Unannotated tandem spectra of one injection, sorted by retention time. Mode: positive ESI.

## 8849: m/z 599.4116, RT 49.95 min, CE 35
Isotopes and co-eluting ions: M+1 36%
203.246;10.1 221.180;100.0 247.258;9.3
299.208;15.0 365.317;9.1 377.283;13.4
391.416;32.2 419.264;13.0 427.469;15.2
507.306;54.4 525.408;12.1 539.389;32.3
563.480;15.4 581.444;73.0

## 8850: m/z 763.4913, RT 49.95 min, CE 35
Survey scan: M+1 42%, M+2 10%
589.425;18.9 590.521;7.0 621.408;100.0
622.417;27.1 730.683;5.3 731.299;60.5
732.249;17.5

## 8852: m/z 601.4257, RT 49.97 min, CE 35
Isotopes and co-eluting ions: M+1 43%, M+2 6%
209.174;4.0 221.132;22.9 287.220;4.0
301.301;6.5 377.246;3.9 391.366;4.0
393.371;9.3 491.389;18.4 509.412;22.5
565.413;8.3 581.422;5.3 582.767;13.7
583.413;100.0 584.385;8.6

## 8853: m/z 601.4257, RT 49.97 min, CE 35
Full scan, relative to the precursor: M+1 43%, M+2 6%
221.091;15.2 222.122;6.8 287.274;5.5
302.182;4.8 393.297;9.3 394.412;10.7
491.327;6.4 492.362;14.3 509.350;9.3
510.434;29.3 565.538;6.3 566.389;9.4
583.487;27.4 584.428;100.0

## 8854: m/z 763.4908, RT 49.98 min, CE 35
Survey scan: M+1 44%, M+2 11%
589.400;24.2 621.332;100.0 622.328;3.0
730.574;7.7 731.255;56.2

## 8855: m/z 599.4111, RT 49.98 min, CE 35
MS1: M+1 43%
221.173;100.0 247.193;16.4 299.318;15.1
365.279;10.7 377.381;12.5 391.164;39.3
419.368;19.0 427.369;16.2 507.391;47.9
538.287;21.4 539.324;84.1 543.349;12.6
563.517;24.1 581.406;92.4

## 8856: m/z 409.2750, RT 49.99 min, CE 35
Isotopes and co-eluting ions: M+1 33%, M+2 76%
201.178;20.5 209.176;21.3 211.233;14.5
221.149;59.8 229.248;15.1 231.233;13.1
281.146;11.1 287.226;31.1 299.151;10.9
300.266;100.0 335.180;14.9 353.300;13.3
373.346;15.2 391.380;96.8

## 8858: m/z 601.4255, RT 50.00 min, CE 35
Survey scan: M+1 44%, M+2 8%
209.252;5.1 221.110;21.9 287.291;3.7
301.289;4.5 367.231;3.6 377.243;3.7
391.281;3.9 393.403;7.9 491.375;16.4
509.393;27.6 565.461;7.3 581.442;5.1
583.315;100.0 584.450;9.7

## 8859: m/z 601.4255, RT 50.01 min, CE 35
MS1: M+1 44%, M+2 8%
221.141;16.1 222.180;9.4 301.182;4.8
393.348;7.6 394.367;7.5 422.422;4.8
491.355;4.6 492.466;11.9 509.577;11.4
510.449;21.3 548.357;3.3 566.392;11.4
583.503;18.1 584.347;100.0

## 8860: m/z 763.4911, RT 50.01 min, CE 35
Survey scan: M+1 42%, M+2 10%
589.378;21.8 621.330;100.0 622.367;2.6
731.168;55.4

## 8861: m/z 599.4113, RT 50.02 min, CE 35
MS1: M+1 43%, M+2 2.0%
203.177;11.4 221.161;82.9 299.249;11.7
373.325;11.5 391.329;49.2 419.358;20.7
427.405;15.6 507.286;45.5 538.817;15.5
539.440;76.7 540.252;14.1 541.452;12.9
563.541;23.3 581.396;100.0

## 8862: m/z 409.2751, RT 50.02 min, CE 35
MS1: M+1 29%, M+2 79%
209.215;15.0 211.133;10.5 213.198;8.9
221.191;49.5 229.209;19.0 231.198;14.2
287.180;30.6 299.218;9.8 300.299;97.2
317.171;10.3 335.178;16.1 353.218;12.1
373.330;14.6 391.244;100.0

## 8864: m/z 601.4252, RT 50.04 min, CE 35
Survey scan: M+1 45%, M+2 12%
209.250;4.8 221.130;20.9 301.310;5.1
375.356;3.4 377.315;3.9 391.424;3.6
393.247;7.8 491.339;17.2 508.731;4.4
509.408;20.4 565.371;8.3 581.387;6.9
583.291;100.0 584.419;8.9

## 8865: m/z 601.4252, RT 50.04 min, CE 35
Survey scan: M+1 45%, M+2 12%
209.197;4.8 221.119;23.0 287.210;5.7
301.268;5.8 375.268;5.3 393.401;10.6
421.370;5.5 491.353;10.7 509.407;23.1
510.351;7.5 565.427;11.0 566.512;5.5
583.369;100.0 584.397;40.8

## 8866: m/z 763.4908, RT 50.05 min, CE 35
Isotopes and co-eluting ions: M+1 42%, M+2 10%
589.409;23.2 621.348;100.0 622.471;2.6
731.172;58.1

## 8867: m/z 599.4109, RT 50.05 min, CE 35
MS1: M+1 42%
221.150;100.0 247.181;15.7 299.220;17.1
365.419;19.2 373.304;15.2 377.243;21.7
391.401;44.1 419.295;21.9 427.363;18.0
431.423;14.5 507.381;63.8 539.446;32.4
563.462;18.4 581.434;88.5

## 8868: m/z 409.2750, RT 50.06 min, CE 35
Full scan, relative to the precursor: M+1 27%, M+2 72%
199.233;8.0 201.159;23.3 209.137;16.1
211.172;11.0 221.112;48.9 229.160;16.1
231.233;11.2 287.277;26.5 299.258;10.1
300.267;79.3 335.334;15.9 353.125;13.2
373.249;11.0 391.253;100.0

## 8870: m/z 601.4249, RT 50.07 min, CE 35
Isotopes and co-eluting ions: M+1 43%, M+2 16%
221.151;25.0 301.336;7.2 367.274;5.1
375.276;5.8 377.278;4.9 393.419;9.6
491.383;21.3 508.546;5.7 509.333;26.5
565.446;7.8 581.427;8.3 582.713;15.7
583.401;100.0 584.378;10.2

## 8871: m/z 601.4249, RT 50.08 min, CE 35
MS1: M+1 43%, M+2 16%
221.181;15.5 222.266;10.1 301.295;4.8
393.447;8.0 394.337;11.0 491.806;4.9
492.509;9.8 509.392;7.6 510.347;26.7
544.294;4.8 546.183;5.0 566.442;11.2
583.662;10.9 584.432;100.0

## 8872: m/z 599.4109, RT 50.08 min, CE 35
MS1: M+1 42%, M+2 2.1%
207.233;12.4 209.153;16.2 221.222;81.2
377.192;20.1 391.355;39.9 417.338;16.5
419.367;17.8 427.421;16.1 431.332;17.3
507.347;44.3 539.335;77.2 541.529;15.5
563.463;13.1 581.413;100.0

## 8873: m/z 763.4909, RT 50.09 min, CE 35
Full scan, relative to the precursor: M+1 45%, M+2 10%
589.424;22.7 621.412;100.0 622.369;3.1
730.658;9.6 731.303;48.9

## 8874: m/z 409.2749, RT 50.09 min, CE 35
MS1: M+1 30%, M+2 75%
199.157;12.2 207.146;11.4 209.204;19.9
211.197;14.3 221.142;55.2 229.216;15.9
231.113;16.2 287.201;28.8 300.267;97.7
301.256;11.1 335.272;18.2 353.322;14.4
373.291;13.0 391.288;100.0

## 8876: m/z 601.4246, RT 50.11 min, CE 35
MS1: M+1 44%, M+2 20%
221.092;26.5 301.240;7.2 367.296;5.5
375.192;5.1 377.396;5.5 393.336;10.0
491.331;21.9 508.508;5.0 509.378;27.3
565.489;8.6 581.457;12.6 582.820;23.9
583.437;100.0 584.455;12.9

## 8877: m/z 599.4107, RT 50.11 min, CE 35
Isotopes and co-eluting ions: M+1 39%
209.233;13.0 221.186;55.8 299.338;17.0
365.354;16.7 377.372;19.0 391.204;35.4
419.376;14.9 507.415;44.4 538.529;19.5
539.319;70.1 540.279;15.0 541.423;17.5
563.459;13.4 581.349;100.0

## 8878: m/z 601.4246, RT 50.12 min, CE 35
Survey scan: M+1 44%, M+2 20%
221.105;17.2 222.250;7.7 287.356;6.8
301.243;8.1 378.372;6.2 393.277;9.3
394.354;10.6 491.400;6.5 492.419;13.7
509.385;7.7 510.409;22.6 566.373;13.0
583.617;24.9 584.503;100.0

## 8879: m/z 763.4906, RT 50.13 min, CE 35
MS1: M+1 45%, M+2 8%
589.441;22.1 621.411;100.0 622.398;2.8
731.187;58.8

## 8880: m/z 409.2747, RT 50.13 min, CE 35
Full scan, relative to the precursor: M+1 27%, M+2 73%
199.114;9.5 201.188;20.1 209.175;20.0
211.203;11.3 221.129;43.3 229.102;18.5
231.196;11.6 287.225;26.2 300.284;83.0
317.197;9.4 335.259;15.3 353.123;15.3
373.270;13.6 391.207;100.0

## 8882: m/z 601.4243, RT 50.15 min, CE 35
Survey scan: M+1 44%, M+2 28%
221.130;28.9 301.320;7.5 377.364;8.0
393.321;11.7 417.410;5.8 433.375;5.6
491.312;20.4 508.439;7.1 509.426;27.1
565.374;10.2 581.325;11.4 582.659;24.6
583.420;100.0 584.380;11.5

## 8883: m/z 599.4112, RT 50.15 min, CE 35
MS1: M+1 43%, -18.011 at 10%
209.200;13.4 221.182;68.3 247.243;15.4
299.262;14.1 365.310;20.0 377.392;22.9
391.218;35.1 427.348;12.1 431.415;21.7
507.347;39.6 539.304;45.1 541.376;25.4
563.497;21.1 581.466;100.0

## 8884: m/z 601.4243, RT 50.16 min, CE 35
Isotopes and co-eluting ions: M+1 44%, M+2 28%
221.198;19.1 222.261;9.8 288.318;5.0
301.326;5.3 393.261;5.8 394.382;11.2
422.390;5.4 492.483;14.7 509.597;10.2
510.368;27.4 544.587;5.1 566.498;14.5
583.499;12.6 584.434;100.0

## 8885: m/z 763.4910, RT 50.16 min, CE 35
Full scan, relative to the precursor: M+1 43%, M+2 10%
589.395;23.6 621.381;100.0 622.538;2.6
730.471;5.5 731.313;54.8

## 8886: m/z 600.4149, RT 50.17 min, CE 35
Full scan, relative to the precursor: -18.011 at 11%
221.210;30.6 222.274;15.3 365.442;15.5
377.236;15.0 378.294;17.8 392.399;17.5
441.890;9.9 508.494;23.9 540.270;14.4
542.476;18.2 557.835;10.0 558.591;12.7
564.263;11.2 582.399;100.0

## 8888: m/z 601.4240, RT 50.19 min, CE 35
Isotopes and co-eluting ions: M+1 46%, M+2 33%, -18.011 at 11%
209.187;7.8 221.257;22.2 247.218;5.2
301.324;7.6 377.350;10.3 393.373;11.3
413.263;5.9 491.391;18.4 509.372;28.4
565.371;9.7 581.472;15.7 582.663;23.8
583.381;100.0 584.389;12.1

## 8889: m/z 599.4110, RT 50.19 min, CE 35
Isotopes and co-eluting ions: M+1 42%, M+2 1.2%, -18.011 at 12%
221.113;47.3 299.285;11.1 365.255;12.0
377.289;17.6 391.342;23.9 419.514;10.1
431.308;17.0 507.417;26.5 538.483;11.7
539.335;52.7 541.528;17.4 557.339;12.8
563.346;16.0 581.407;100.0

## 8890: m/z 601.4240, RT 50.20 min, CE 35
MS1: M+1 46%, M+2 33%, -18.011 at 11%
221.100;16.9 222.178;6.0 377.320;5.6
378.281;5.5 393.264;7.5 394.362;9.4
492.506;11.6 509.298;10.6 510.403;21.2
544.340;5.5 566.503;12.6 582.493;6.3
583.419;31.9 584.374;100.0

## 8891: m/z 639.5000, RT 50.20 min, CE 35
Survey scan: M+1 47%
285.254;5.9 287.266;7.0 335.316;12.5
337.321;7.2 359.295;4.3 461.350;3.9
487.474;3.9 529.408;11.9 541.443;4.6
547.511;48.8 555.408;6.5 565.440;16.7
603.435;5.9 621.415;100.0

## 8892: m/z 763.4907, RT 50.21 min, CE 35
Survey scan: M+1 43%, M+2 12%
589.349;23.0 621.360;100.0 622.377;2.9
731.186;62.0

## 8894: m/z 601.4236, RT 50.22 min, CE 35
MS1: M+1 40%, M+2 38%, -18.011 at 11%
209.212;10.1 221.179;31.1 301.320;9.9
377.179;12.5 391.253;8.9 431.391;10.4
491.382;22.3 508.566;10.4 509.383;34.2
565.385;12.9 581.415;22.8 582.829;51.8
583.472;100.0 584.504;17.4

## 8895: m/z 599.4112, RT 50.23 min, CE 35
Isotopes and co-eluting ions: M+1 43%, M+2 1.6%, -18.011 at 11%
221.146;61.7 233.245;21.1 235.284;15.3
299.242;13.7 365.343;14.5 377.246;30.4
391.367;38.6 431.378;30.0 507.310;49.9
539.350;41.3 541.455;30.9 557.413;13.9
563.458;28.1 581.393;100.0

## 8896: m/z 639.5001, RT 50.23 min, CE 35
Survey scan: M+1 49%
285.326;5.5 287.293;6.6 335.352;11.6
337.378;7.6 361.394;4.3 501.368;4.3
529.494;14.5 547.480;47.3 555.416;6.4
565.499;14.3 569.526;4.5 583.439;4.3
603.462;5.6 621.446;100.0

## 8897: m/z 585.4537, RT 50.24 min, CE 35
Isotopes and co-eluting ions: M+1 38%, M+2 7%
337.237;5.5 461.375;6.8 473.350;6.3
475.430;18.5 487.415;8.0 489.239;5.5
492.669;5.0 493.424;42.4 501.486;5.6
511.411;16.8 515.412;6.0 529.346;6.1
549.471;5.4 567.417;100.0

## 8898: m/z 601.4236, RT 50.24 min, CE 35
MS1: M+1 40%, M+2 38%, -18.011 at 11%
221.091;22.0 222.165;10.9 301.088;8.6
378.421;9.8 393.312;7.3 394.365;13.0
492.413;12.6 509.231;15.0 510.406;26.0
544.479;9.1 566.441;15.7 582.491;8.8
583.463;41.0 584.495;100.0

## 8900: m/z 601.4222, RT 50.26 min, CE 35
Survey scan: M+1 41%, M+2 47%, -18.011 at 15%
209.218;10.7 221.134;31.9 365.379;10.0
377.214;19.4 393.283;11.6 431.321;10.1
491.341;18.8 509.363;30.5 563.426;8.4
565.332;10.5 581.391;21.5 582.810;43.7
583.472;100.0 584.422;13.1

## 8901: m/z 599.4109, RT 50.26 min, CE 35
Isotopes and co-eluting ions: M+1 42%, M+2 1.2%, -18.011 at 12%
221.199;44.0 299.227;20.4 365.343;15.2
377.339;27.5 391.418;25.1 417.414;12.7
431.450;16.4 507.438;29.7 538.557;19.7
539.271;50.0 541.407;19.3 557.404;17.8
563.512;20.8 581.364;100.0

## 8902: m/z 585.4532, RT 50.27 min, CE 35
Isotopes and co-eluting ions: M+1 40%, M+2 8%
309.316;4.7 335.358;5.1 337.378;5.7
461.432;5.6 475.361;15.8 487.398;6.4
492.591;4.5 493.473;40.4 501.421;6.2
511.360;17.4 515.380;4.8 529.509;6.8
549.457;7.5 567.430;100.0

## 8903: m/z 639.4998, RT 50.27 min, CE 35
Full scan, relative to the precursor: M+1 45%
267.242;4.3 269.251;5.2 285.229;7.9
287.234;8.2 335.304;12.6 337.395;8.7
487.419;4.4 501.507;4.4 529.437;14.7
547.456;51.1 555.393;5.7 565.352;16.9
603.490;6.4 621.444;100.0

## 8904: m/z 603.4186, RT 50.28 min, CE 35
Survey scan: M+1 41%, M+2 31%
209.262;18.3 221.162;21.3 235.287;15.7
249.243;14.8 377.346;18.9 379.269;32.7
433.370;29.7 510.346;23.8 511.418;21.4
545.345;19.0 582.652;14.2 583.598;57.4
584.451;74.9 585.488;100.0

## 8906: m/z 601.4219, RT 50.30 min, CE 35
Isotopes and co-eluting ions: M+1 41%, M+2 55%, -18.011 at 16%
209.192;12.5 221.071;26.8 301.255;9.6
365.311;10.3 377.319;18.9 393.295;9.6
431.436;12.5 491.375;19.5 508.561;9.9
509.376;25.7 581.443;30.2 582.648;30.8
583.396;100.0 584.362;10.2

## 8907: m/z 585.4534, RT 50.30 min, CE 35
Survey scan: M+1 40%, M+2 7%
309.350;5.9 335.214;6.3 337.280;5.8
461.274;4.9 475.353;18.3 487.482;4.8
493.407;44.4 501.413;5.5 511.344;17.5
515.499;6.8 529.488;6.1 549.510;6.4
565.501;4.9 567.344;100.0

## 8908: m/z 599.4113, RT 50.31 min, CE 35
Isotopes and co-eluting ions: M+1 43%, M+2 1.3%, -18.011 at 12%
221.121;49.3 247.204;14.5 365.280;11.6
377.279;29.4 391.266;23.4 417.350;14.6
419.395;12.4 431.353;17.1 507.290;33.3
539.301;63.3 541.460;23.5 557.473;13.6
563.429;22.2 581.464;100.0

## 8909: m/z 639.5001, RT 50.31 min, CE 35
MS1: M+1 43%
285.309;6.8 287.217;7.4 335.368;14.4
337.284;9.8 359.389;4.3 361.228;5.4
527.442;4.3 529.570;15.4 541.405;4.0
547.431;47.3 555.494;7.4 565.519;15.1
603.451;7.5 621.424;100.0

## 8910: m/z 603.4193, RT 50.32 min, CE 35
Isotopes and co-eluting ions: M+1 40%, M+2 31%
209.256;16.1 221.067;17.2 223.267;15.4
379.284;32.7 419.428;15.1 433.268;22.2
461.307;14.3 510.334;20.5 511.421;19.6
545.452;14.6 565.387;16.1 583.414;45.1
584.435;100.0 585.404;80.2

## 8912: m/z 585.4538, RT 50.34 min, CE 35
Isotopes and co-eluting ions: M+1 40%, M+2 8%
461.347;8.6 475.473;19.1 487.348;6.2
493.453;33.8 494.449;10.2 501.475;6.0
511.558;14.7 512.495;6.3 515.434;6.9
529.513;10.3 549.493;7.3 566.567;18.3
567.438;100.0 568.542;29.6

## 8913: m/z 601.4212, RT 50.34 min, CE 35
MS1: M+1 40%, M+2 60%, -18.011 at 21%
221.181;18.5 301.169;9.4 375.372;7.2
377.176;10.7 379.326;7.7 393.341;12.9
491.384;16.3 508.908;9.1 509.555;23.7
543.505;8.8 565.426;13.3 581.409;8.2
582.681;26.1 583.387;100.0

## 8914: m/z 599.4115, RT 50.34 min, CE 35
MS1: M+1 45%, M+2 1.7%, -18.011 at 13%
221.108;41.9 223.107;9.7 247.242;12.5
365.321;14.1 377.295;29.5 391.317;25.2
417.372;15.2 431.424;24.8 459.353;10.0
507.477;28.4 539.303;64.9 541.429;25.8
563.439;24.2 581.463;100.0

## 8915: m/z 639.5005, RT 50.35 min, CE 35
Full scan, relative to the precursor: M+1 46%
269.310;4.5 287.360;8.6 335.324;13.5
337.296;7.6 359.279;4.6 449.428;4.0
487.461;5.0 515.434;4.0 529.384;15.6
547.525;47.7 555.491;8.5 565.509;15.0
603.659;5.5 621.442;100.0

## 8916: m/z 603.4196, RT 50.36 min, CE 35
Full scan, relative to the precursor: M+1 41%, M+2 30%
209.234;16.0 221.216;15.4 249.089;15.6
367.344;15.8 379.296;30.4 433.344;21.8
510.448;32.3 511.377;25.0 545.422;20.0
565.560;15.0 566.491;17.5 583.561;62.5
584.524;100.0 585.435;74.6

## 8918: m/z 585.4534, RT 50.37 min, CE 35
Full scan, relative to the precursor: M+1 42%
447.242;7.5 461.315;9.4 475.308;22.8
487.293;7.1 489.466;7.3 492.703;7.5
493.467;43.4 494.474;12.9 501.411;7.9
511.376;26.1 515.338;6.5 566.668;15.3
567.458;100.0 568.501;31.9

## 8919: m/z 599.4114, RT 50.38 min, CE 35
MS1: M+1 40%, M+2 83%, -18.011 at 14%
209.115;11.7 221.181;36.1 233.219;12.6
299.211;12.9 377.324;26.3 391.214;22.6
417.269;11.9 431.278;24.4 507.419;28.2
538.508;13.4 539.340;51.0 541.379;25.1
563.424;20.0 581.392;100.0

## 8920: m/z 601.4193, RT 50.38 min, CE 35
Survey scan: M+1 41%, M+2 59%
209.225;6.5 221.222;16.4 301.275;8.6
377.275;9.1 393.351;10.1 433.321;6.9
491.428;9.7 509.348;23.4 543.356;6.7
565.418;7.6 581.357;11.4 582.534;20.5
583.393;100.0 584.436;6.6

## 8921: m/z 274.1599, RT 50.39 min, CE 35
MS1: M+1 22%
105.118;2.4 170.178;3.1 196.098;100.0

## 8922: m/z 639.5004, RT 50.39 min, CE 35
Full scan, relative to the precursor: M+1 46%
287.343;5.7 335.365;12.4 337.409;9.6
359.295;3.8 361.309;4.1 515.305;4.2
529.597;11.8 547.430;44.0 555.606;4.1
565.495;13.6 579.267;4.0 583.443;5.8
603.592;4.5 621.462;100.0

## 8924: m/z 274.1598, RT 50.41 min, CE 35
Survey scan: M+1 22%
105.110;2.6 170.141;3.4 196.095;100.0
197.167;13.7

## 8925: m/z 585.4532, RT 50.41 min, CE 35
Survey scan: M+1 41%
309.339;5.1 335.281;4.7 461.434;4.7
473.471;4.8 475.406;18.2 487.412;6.5
489.399;6.7 493.444;44.8 501.441;6.6
511.403;19.7 515.459;5.9 529.497;7.1
549.519;6.5 567.369;100.0

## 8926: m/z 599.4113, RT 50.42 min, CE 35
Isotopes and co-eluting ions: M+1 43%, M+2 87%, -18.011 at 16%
221.118;33.0 299.267;11.2 365.369;12.5
377.328;19.3 391.288;20.5 417.326;11.4
431.366;26.4 507.467;21.8 538.402;15.1
539.321;44.0 540.374;10.2 541.386;20.9
563.429;12.3 581.359;100.0

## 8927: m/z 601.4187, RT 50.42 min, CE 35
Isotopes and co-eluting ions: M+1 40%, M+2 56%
221.196;16.7 301.236;7.7 377.253;9.9
393.234;7.7 431.434;7.2 491.378;10.8
508.566;6.0 509.347;21.4 543.387;6.5
565.403;8.8 581.376;13.3 582.529;20.5
583.359;100.0 584.387;10.0

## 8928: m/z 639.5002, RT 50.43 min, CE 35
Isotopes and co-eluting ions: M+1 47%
335.328;12.3 337.337;8.6 359.255;4.7
361.389;4.7 461.388;4.3 463.406;4.2
529.572;10.1 547.501;47.2 555.534;7.1
565.403;13.4 579.393;4.9 583.583;4.7
603.407;5.6 621.452;100.0

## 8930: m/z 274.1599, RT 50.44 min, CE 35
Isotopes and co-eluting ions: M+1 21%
105.080;3.0 170.136;3.2 196.103;100.0
197.098;13.0

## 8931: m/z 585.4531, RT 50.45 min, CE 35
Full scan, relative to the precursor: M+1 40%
309.315;4.4 335.338;5.4 337.296;5.5
461.356;6.8 475.343;15.8 487.426;5.4
492.920;5.6 493.577;34.5 501.367;5.3
511.506;16.0 515.429;4.7 529.290;7.6
549.432;6.0 567.409;100.0

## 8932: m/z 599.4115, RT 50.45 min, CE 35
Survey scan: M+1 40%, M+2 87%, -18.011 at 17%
209.202;10.4 221.233;38.6 299.230;12.8
365.361;12.4 377.276;20.1 391.367;17.9
413.294;12.1 419.224;11.1 431.396;19.7
507.409;30.5 539.388;27.9 541.487;12.9
563.535;13.6 581.395;100.0

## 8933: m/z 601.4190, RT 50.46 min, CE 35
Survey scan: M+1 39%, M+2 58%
221.130;18.5 249.261;5.4 301.223;7.2
377.328;9.6 379.415;8.4 393.426;7.7
491.434;10.5 508.603;5.6 509.440;25.2
565.476;11.2 581.362;12.0 582.782;29.3
583.443;100.0 584.253;11.6

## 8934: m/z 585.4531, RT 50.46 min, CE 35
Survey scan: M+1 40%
475.580;10.3 476.464;16.9 488.453;6.7
493.451;19.3 494.417;44.4 511.412;11.4
512.510;20.2 516.442;5.2 530.429;6.1
549.403;5.4 550.516;6.9 566.548;4.9
567.509;37.5 568.451;100.0

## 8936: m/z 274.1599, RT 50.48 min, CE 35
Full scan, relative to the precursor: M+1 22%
105.025;2.9 170.134;2.9 196.152;100.0
197.131;13.7

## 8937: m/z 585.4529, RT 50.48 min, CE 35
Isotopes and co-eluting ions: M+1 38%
335.378;4.9 337.369;6.2 395.476;5.6
461.459;6.9 475.460;16.8 487.470;7.3
489.366;5.9 493.361;46.7 501.405;9.1
511.438;20.5 515.421;6.9 529.397;6.9
549.429;9.2 567.439;100.0

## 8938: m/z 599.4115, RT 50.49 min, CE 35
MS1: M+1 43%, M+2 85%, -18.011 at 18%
209.217;10.8 221.210;38.9 287.308;10.1
299.292;13.3 365.397;11.2 377.273;22.5
391.230;24.3 431.245;21.0 507.388;35.6
523.416;10.9 539.347;33.0 541.418;18.5
563.477;22.7 581.336;100.0

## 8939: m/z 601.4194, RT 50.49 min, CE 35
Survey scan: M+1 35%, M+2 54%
221.152;16.8 287.353;5.8 301.297;6.5
377.344;6.9 393.310;7.5 431.397;6.9
433.366;5.8 491.521;9.0 508.552;5.9
509.472;22.5 565.423;9.7 581.439;10.5
582.726;28.9 583.521;100.0

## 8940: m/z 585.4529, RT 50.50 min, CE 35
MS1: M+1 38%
474.499;5.1 475.421;11.0 476.476;16.1
487.567;5.3 493.343;30.4 494.480;46.4
502.440;7.3 511.420;11.9 512.373;22.7
530.446;7.0 550.488;8.1 566.415;5.3
567.644;56.2 568.458;100.0

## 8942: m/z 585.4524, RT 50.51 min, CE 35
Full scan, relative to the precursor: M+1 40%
379.384;6.9 395.317;6.8 461.277;9.4
475.436;15.6 493.467;42.4 494.479;12.9
511.369;18.1 512.435;6.2 515.424;6.2
529.452;7.1 549.423;6.6 566.565;16.3
567.480;100.0 568.402;29.0

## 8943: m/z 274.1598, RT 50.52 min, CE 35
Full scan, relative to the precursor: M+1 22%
105.061;2.6 170.172;3.9 196.106;100.0

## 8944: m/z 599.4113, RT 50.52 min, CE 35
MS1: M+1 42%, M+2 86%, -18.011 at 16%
221.233;54.6 247.292;13.5 299.135;12.2
365.248;12.2 377.322;17.2 391.372;26.3
419.308;20.8 431.446;17.1 507.417;33.8
539.299;52.5 541.361;23.1 543.426;11.7
563.405;16.7 581.372;100.0

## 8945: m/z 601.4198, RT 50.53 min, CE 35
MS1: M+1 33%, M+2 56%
209.107;7.8 221.218;18.9 301.258;7.0
377.324;8.8 393.293;9.2 479.110;9.6
491.378;11.3 508.153;10.2 509.380;32.9
565.375;13.8 581.354;8.5 582.621;37.8
583.417;100.0 584.178;12.6

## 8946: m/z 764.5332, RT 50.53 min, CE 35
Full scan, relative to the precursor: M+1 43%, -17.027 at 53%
567.341;3.6 585.451;29.8 589.358;20.4
590.409;11.3 621.423;100.0 622.434;44.3
729.187;2.8 730.591;5.4 731.244;56.8
732.227;31.1 745.089;2.7

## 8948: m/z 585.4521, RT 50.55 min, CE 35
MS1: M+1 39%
309.254;9.2 433.204;8.2 475.407;22.2
492.501;7.8 493.451;42.0 494.462;11.8
501.393;8.1 511.390;20.9 512.460;9.6
515.455;8.7 565.593;11.9 566.719;24.9
567.463;100.0 568.487;34.9

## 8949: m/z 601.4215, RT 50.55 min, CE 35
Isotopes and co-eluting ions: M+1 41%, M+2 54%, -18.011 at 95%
209.146;6.2 221.153;24.0 377.338;7.4
393.406;11.2 479.026;7.3 480.129;6.1
491.450;14.3 509.467;28.6 543.398;5.5
565.467;12.5 581.426;10.0 582.506;22.5
583.346;100.0 584.308;9.9

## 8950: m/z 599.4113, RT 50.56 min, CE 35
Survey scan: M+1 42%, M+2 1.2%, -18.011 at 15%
209.249;12.1 221.167;54.6 223.222;10.3
365.332;13.7 377.183;17.6 391.388;30.7
419.324;20.4 431.445;26.3 507.334;27.7
538.309;10.4 539.355;46.9 541.405;20.4
563.465;22.0 581.378;100.0

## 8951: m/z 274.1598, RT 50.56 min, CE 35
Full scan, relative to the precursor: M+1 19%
105.046;2.2 170.103;2.9 196.116;100.0

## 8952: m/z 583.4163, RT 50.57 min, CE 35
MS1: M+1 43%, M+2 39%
209.218;9.6 221.115;27.0 223.239;7.7
275.314;7.8 351.225;8.5 375.343;16.1
377.355;23.5 425.296;13.2 479.038;15.6
491.458;81.0 509.354;7.7 547.515;11.5
563.330;13.2 565.348;100.0

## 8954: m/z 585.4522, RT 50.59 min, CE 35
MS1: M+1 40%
461.372;9.6 475.419;21.0 476.422;7.5
487.432;7.5 492.416;14.2 493.428;55.1
494.464;14.4 511.457;21.9 529.528;8.1
549.506;9.0 565.560;14.8 566.776;39.8
567.504;100.0 568.520;37.5

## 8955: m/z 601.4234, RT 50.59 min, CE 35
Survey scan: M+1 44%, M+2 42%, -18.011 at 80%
221.146;22.1 301.228;6.5 375.255;6.8
377.334;8.7 393.349;12.5 479.027;9.6
480.105;6.6 491.321;16.9 508.569;7.4
509.384;38.6 565.486;13.0 581.435;6.6
582.847;43.2 583.619;100.0

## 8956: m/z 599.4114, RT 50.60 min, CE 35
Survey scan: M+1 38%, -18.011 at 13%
209.191;12.0 221.129;59.1 247.240;11.3
377.385;11.3 391.347;24.2 419.350;17.3
431.343;27.1 507.315;39.3 538.499;12.6
539.350;45.5 541.406;16.2 543.311;11.5
563.469;13.1 581.362;100.0

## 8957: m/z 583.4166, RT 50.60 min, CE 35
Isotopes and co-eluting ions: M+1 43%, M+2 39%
209.252;8.0 221.133;29.6 349.349;7.6
351.346;7.8 359.289;7.1 363.253;7.4
375.335;16.5 377.200;19.0 425.267;7.6
477.318;7.5 478.902;10.3 491.332;95.9
547.416;7.9 565.358;100.0

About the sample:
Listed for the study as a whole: Physcomitrium patens, blank sample
Instrument: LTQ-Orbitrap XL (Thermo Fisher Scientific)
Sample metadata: organism: Physcomitrium patens; tissue: gametophore; strain: Gransden; treatment: 18O treatment
Dataset: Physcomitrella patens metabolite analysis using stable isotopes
